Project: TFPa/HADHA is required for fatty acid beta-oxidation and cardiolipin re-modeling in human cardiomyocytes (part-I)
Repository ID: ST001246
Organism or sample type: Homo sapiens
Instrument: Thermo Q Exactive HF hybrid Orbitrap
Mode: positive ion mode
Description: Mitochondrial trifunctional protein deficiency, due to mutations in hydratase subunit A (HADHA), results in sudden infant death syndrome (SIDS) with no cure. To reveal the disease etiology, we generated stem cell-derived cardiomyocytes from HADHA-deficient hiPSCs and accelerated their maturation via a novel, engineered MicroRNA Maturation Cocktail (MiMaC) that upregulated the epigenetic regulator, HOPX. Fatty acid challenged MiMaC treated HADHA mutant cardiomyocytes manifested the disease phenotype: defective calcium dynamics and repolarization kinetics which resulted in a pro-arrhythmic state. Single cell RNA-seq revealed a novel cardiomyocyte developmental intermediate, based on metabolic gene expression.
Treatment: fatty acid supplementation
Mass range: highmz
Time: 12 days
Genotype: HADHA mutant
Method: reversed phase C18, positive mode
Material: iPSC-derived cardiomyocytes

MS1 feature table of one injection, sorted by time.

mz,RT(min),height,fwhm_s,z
1419.042,5.57,1.4e5,8,-
1900.398,5.57,1.3e5,2,-
1902.876,5.58,1.8e5,2,2
1550.128,5.59,6.0e5,5,-
1331.817,5.59,5.5e5,3,1
1500.122,5.59,4.2e5,3,-
1633.232,5.59,3.7e5,4,1
1473.099,5.59,2.0e5,6,-
1891.376,5.59,2.0e5,2,-
1892.852,5.59,1.9e5,3,-
1881.352,5.59,1.8e5,3,2
1926.389,5.59,1.8e5,6,-
1902.369,5.59,1.7e5,3,1
1547.594,5.59,1.1e5,7,-
1941.394,5.60,2.7e5,4,-
1915.875,5.60,2.3e5,6,2
1905.867,5.60,2.1e5,4,2
1928.379,5.60,1.8e5,3,-
1486.298,5.61,2.7e5,2,-
1898.867,5.61,8.8e4,4,-
1472.094,5.61,5.6e5,6,-
1465.094,5.61,5.5e5,3,-
1443.043,5.61,4.6e5,5,-
1941.867,5.61,3.7e5,3,1
1894.860,5.61,2.7e5,4,2
1954.879,5.61,2.2e5,2,1
1574.039,5.61,2.1e5,3,-
1956.380,5.61,1.7e5,3,-
1474.103,5.61,9.6e4,5,-
1567.169,5.62,6.5e5,4,1
1630.180,5.62,5.3e5,4,1
1930.361,5.62,4.8e5,3,2
1942.362,5.62,4.3e5,3,2
1536.462,5.62,4.1e5,3,1
1884.364,5.62,3.9e5,2,-
1592.161,5.62,3.2e5,3,-
1918.360,5.62,2.8e5,6,-
1905.370,5.62,2.7e5,6,1
1935.349,5.62,2.7e5,4,-
1548.083,5.62,2.3e5,3,-
